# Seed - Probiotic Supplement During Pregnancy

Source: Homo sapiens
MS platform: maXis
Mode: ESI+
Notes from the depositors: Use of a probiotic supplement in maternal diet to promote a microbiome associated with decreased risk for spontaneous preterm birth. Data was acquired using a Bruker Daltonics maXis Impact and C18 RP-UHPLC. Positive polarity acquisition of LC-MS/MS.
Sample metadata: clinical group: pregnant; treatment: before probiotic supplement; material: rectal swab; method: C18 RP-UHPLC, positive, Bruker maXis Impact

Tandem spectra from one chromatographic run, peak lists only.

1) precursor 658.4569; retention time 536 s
VERY STRONG [> 60 %]: 115.076
STRONG [25–60 %]: 387.238, 655.433, 445.280, 311.185
MEDIUM [5–25 %]: 561.358, 173.117, 156.095, 655.927, 503.324

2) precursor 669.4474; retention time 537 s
VERY STRONG [> 60 %]: 669.447
WEAK [≤ 5 %]: 667.084, 666.752, 667.508, 667.403, 666.503, 619.404, 667.946, 387.253, 667.753

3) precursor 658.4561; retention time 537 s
VERY STRONG [> 60 %]: 655.433
STRONG [25–60 %]: 655.932, 115.077, 656.434
MEDIUM [5–25 %]: 387.238, 445.278, 656.933, 329.193, 311.184, 117.093

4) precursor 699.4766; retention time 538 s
VERY STRONG [> 60 %]: 699.476
WEAK [≤ 5 %]: 697.473

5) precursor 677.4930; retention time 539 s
VERY STRONG [> 60 %]: 365.137
STRONG [25–60 %]: 337.104, 117.091
MEDIUM [5–25 %]: 175.133, 366.139, 108.087, 675.437, 157.124, 115.075, 338.107

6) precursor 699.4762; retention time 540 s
VERY STRONG [> 60 %]: 699.476
WEAK [≤ 5 %]: 698.469

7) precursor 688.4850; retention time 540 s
VERY STRONG [> 60 %]: 117.092, 447.293, 389.250, 175.134, 505.337
STRONG [25–60 %]: 563.375, 679.459, 621.415, 233.175, 313.202

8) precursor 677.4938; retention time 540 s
VERY STRONG [> 60 %]: 365.137
STRONG [25–60 %]: 337.104, 117.091, 175.134
MEDIUM [5–25 %]: 108.087, 366.139, 233.174, 115.075, 99.081, 87.045

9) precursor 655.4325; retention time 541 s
VERY STRONG [> 60 %]: 655.431
MEDIUM [5–25 %]: 337.106, 338.110, 632.430, 632.931
WEAK [≤ 5 %]: 633.433, 652.421, 653.446, 633.931, 339.107

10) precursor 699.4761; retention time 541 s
VERY STRONG [> 60 %]: 699.476
WEAK [≤ 5 %]: 698.969, 698.469

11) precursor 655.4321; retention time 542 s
VERY STRONG [> 60 %]: 655.431
WEAK [≤ 5 %]: 632.429, 338.106, 632.931, 337.103, 653.429, 633.438, 603.414, 603.913, 339.110

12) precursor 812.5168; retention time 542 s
VERY STRONG [> 60 %]: 812.519
WEAK [≤ 5 %]: 810.581, 810.011, 809.507, 724.962, 809.588, 337.106, 165.089, 121.064

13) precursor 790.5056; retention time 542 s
VERY STRONG [> 60 %]: 790.504
WEAK [≤ 5 %]: 787.534, 89.060, 337.108, 788.521, 85.099, 660.079, 703.465, 80.055, 699.460

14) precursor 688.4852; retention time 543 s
VERY STRONG [> 60 %]: 389.251, 117.092, 447.294, 505.336, 563.378, 175.134
STRONG [25–60 %]: 621.419, 679.461, 331.209, 313.199

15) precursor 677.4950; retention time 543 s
VERY STRONG [> 60 %]: 365.137, 117.092
STRONG [25–60 %]: 337.105, 175.133, 108.086, 87.045, 115.075, 233.176, 99.081, 157.125

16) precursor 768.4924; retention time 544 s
VERY STRONG [> 60 %]: 768.493
WEAK [≤ 5 %]: 337.108, 765.574, 765.476, 766.493, 699.479, 765.664, 455.355, 764.957, 699.985

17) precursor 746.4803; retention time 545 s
VERY STRONG [> 60 %]: 746.480
WEAK [≤ 5 %]: 698.973, 698.473, 680.964, 744.476, 260.236, 184.075, 743.541, 743.479, 337.101

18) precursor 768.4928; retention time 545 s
VERY STRONG [> 60 %]: 768.492
WEAK [≤ 5 %]: 337.104, 133.088, 765.513, 455.358, 177.111, 766.493, 766.006, 765.466, 765.644

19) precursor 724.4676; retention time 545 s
VERY STRONG [> 60 %]: 724.467
WEAK [≤ 5 %]: 593.329, 621.328, 699.461, 721.451, 722.603, 722.464, 423.356, 722.954, 698.979

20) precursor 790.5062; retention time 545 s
VERY STRONG [> 60 %]: 790.506
WEAK [≤ 5 %]: 477.356, 337.109, 787.528, 788.543, 787.589, 787.440, 133.086, 289.253, 338.119

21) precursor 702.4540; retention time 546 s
VERY STRONG [> 60 %]: 699.476, 699.978
STRONG [25–60 %]: 700.479, 698.971
MEDIUM [5–25 %]: 702.452
WEAK [≤ 5 %]: 698.472

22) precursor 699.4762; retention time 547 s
VERY STRONG [> 60 %]: 699.475
WEAK [≤ 5 %]: 697.461, 697.963, 697.526, 448.297, 697.408, 696.519

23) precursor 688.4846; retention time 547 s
VERY STRONG [> 60 %]: 115.076
STRONG [25–60 %]: 445.276, 387.236, 684.953, 503.317
MEDIUM [5–25 %]: 311.183, 685.460, 185.116, 561.363, 389.252

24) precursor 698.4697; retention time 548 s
VERY STRONG [> 60 %]: 698.470
WEAK [≤ 5 %]: 696.461, 695.573, 401.236, 117.091, 349.192

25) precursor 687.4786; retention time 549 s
VERY STRONG [> 60 %]: 684.453, 684.955
STRONG [25–60 %]: 685.458, 115.076
MEDIUM [5–25 %]: 445.281, 387.233, 311.184, 117.091, 661.449, 685.958

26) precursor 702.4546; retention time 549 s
VERY STRONG [> 60 %]: 702.455, 699.475, 698.973
STRONG [25–60 %]: 699.977
MEDIUM [5–25 %]: 700.479
WEAK [≤ 5 %]: 698.467, 365.136

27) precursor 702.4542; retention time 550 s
VERY STRONG [> 60 %]: 702.455
STRONG [25–60 %]: 699.475, 698.971, 699.978
MEDIUM [5–25 %]: 700.480
WEAK [≤ 5 %]: 698.474, 365.138, 184.074, 117.093

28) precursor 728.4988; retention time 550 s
VERY STRONG [> 60 %]: 728.498
MEDIUM [5–25 %]: 724.971, 725.470, 725.970
WEAK [≤ 5 %]: 726.472, 725.830, 702.454, 724.465, 702.960, 726.974

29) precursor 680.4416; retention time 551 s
VERY STRONG [> 60 %]: 680.440
MEDIUM [5–25 %]: 365.137, 337.106
WEAK [≤ 5 %]: 661.448, 366.141, 677.445, 661.955, 677.943, 338.106, 678.449

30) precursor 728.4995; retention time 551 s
VERY STRONG [> 60 %]: 728.499
WEAK [≤ 5 %]: 724.969, 725.472, 725.975, 726.169
